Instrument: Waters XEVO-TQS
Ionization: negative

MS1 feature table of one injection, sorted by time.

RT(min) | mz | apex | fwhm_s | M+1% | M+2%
9.94 | 149.292 | 6.8e5 | 16 | - | -
9.99 | 292.569 | 1.6e6 | 29 | - | -
9.99 | 141.225 | 1.5e6 | 66 | - | -
9.99 | 174.517 | 1.4e6 | 45 | - | -
9.99 | 176.822 | 1.3e6 | 47 | - | -
9.99 | 121.122 | 1.2e6 | 24 | - | -
9.99 | 167.154 | 1.1e6 | 29 | - | -
10.03 | 232.647 | 3.3e6 | 21 | - | -
10.03 | 122.146 | 2.0e6 | 29 | - | -
10.03 | 118.817 | 1.9e6 | 26 | - | -
10.03 | 118.689 | 1.9e6 | 16 | - | -
10.03 | 122.082 | 1.7e6 | 50 | - | -
10.03 | 148.844 | 1.6e6 | 21 | - | -
10.03 | 166.706 | 1.4e6 | 34 | - | -
10.03 | 293.209 | 1.2e6 | 45 | - | -
10.03 | 134.887 | 1.1e6 | 29 | - | -
10.03 | 179.831 | 1.0e6 | 21 | - | -
10.03 | 155.630 | 8.7e5 | 40 | - | -
10.07 | 132.710 | 2.0e6 | 18 | - | -
10.07 | 136.936 | 1.7e6 | 26 | - | -
10.07 | 178.870 | 1.1e6 | 40 | - | -
10.07 | 235.144 | 1.1e6 | 13 | - | -
10.07 | 150.253 | 1.0e6 | 18 | - | -
10.07 | 65.613 | 9.9e5 | 13 | - | -
10.12 | 132.966 | 4.2e6 | 13 | - | -
10.12 | 154.478 | 2.8e6 | 8 | - | -
10.12 | 132.646 | 1.5e6 | 13 | - | -
10.12 | 283.030 | 1.3e6 | 71 | - | -
10.12 | 65.549 | 1.1e6 | 26 | - | -
10.12 | 138.985 | 9.0e5 | 24 | - | -
10.12 | 282.838 | 8.5e5 | 34 | - | -
10.12 | 111.198 | 8.3e5 | 24 | - | -
10.12 | 156.271 | 7.4e5 | 32 | - | -
10.16 | 59.338 | 2.9e6 | 55 | - | -
10.16 | 64.909 | 2.2e6 | 24 | - | -
10.16 | 133.287 | 1.9e6 | 29 | - | -
10.16 | 217.283 | 1.9e6 | 21 | - | -
10.16 | 132.582 | 1.8e6 | 40 | - | -
10.16 | 137.128 | 1.6e6 | 18 | - | -
10.16 | 164.722 | 1.3e6 | 11 | - | -
10.16 | 167.090 | 1.2e6 | 29 | - | -
10.16 | 174.069 | 1.2e6 | 21 | - | -
10.16 | 65.037 | 1.1e6 | 79 | - | -
10.16 | 166.770 | 9.3e5 | 18 | - | -
10.16 | 311.133 | 8.9e5 | 13 | - | -
10.16 | 65.165 | 8.7e5 | 16 | - | -
10.21 | 175.349 | 1.9e6 | 29 | - | -
10.21 | 217.347 | 1.2e6 | 26 | - | -
10.21 | 254.734 | 1.2e6 | 32 | - | -
10.21 | 179.126 | 1.1e6 | 119 | - | -
10.21 | 96.089 | 9.0e5 | 29 | - | -
10.21 | 234.952 | 8.9e5 | 18 | - | -
10.21 | 177.014 | 8.3e5 | 26 | - | -
10.21 | 194.491 | 7.5e5 | 24 | - | -
10.21 | 124.771 | 7.2e5 | 18 | - | -
10.25 | 117.281 | 4.2e6 | 11 | - | -
10.25 | 117.217 | 4.0e6 | 53 | - | -
10.25 | 293.017 | 3.1e6 | 24 | - | -
10.25 | 195.196 | 1.7e6 | 58 | - | -
10.25 | 146.923 | 1.5e6 | 16 | - | -
10.25 | 167.282 | 9.3e5 | 37 | - | -
10.25 | 117.409 | 9.3e5 | 21 | - | -
10.25 | 164.209 | 9.2e5 | 18 | - | -
10.29 | 155.951 | 2.4e6 | 8 | - | -
10.29 | 283.158 | 1.3e6 | 34 | - | -
10.29 | 165.234 | 1.3e6 | 37 | - | -
10.29 | 282.902 | 9.5e5 | 11 | - | -
10.29 | 194.363 | 8.4e5 | 21 | - | -
10.29 | 134.247 | 8.4e5 | 21 | - | -
10.34 | 135.207 | 2.3e6 | 24 | - | -
10.34 | 173.685 | 2.0e6 | 13 | - | -
10.34 | 256.718 | 2.0e6 | 21 | - | -
10.34 | 134.759 | 1.8e6 | 53 | - | -
10.34 | 165.170 | 1.5e6 | 29 | - | -
10.34 | 106.909 | 1.4e6 | 34 | - | -
10.34 | 234.888 | 9.9e5 | 13 | - | -
10.34 | 149.932 | 9.4e5 | 24 | - | -
10.34 | 258.831 | 8.7e5 | 34 | - | -
10.38 | 119.073 | 2.2e6 | 18 | - | -
10.38 | 65.101 | 1.8e6 | 24 | - | -
10.38 | 72.784 | 1.1e6 | 45 | - | -
10.38 | 144.170 | 1.1e6 | 32 | - | -
10.38 | 150.125 | 1.0e6 | 21 | - | -
10.38 | 122.979 | 8.3e5 | 13 | - | -
10.38 | 140.969 | 7.6e5 | 21 | - | -
10.43 | 174.837 | 3.0e6 | 26 | - | -
10.43 | 66.125 | 1.7e6 | 69 | - | -
10.43 | 173.813 | 1.7e6 | 90 | - | -
10.43 | 78.994 | 1.6e6 | 32 | - | -
10.43 | 156.143 | 1.4e6 | 42 | - | -
10.43 | 156.783 | 1.3e6 | 18 | - | -
10.43 | 89.942 | 1.0e6 | 26 | - | -
10.43 | 147.948 | 9.8e5 | 13 | - | -
10.43 | 163.953 | 8.5e5 | 45 | - | -
10.47 | 133.223 | 4.2e6 | 16 | - | -
10.47 | 133.158 | 3.2e6 | 40 | - | -
10.47 | 133.351 | 1.8e6 | 16 | - | -
10.47 | 232.455 | 1.8e6 | 45 | - | -
10.47 | 177.078 | 1.7e6 | 37 | - | -
10.47 | 178.742 | 1.5e6 | 69 | - | -
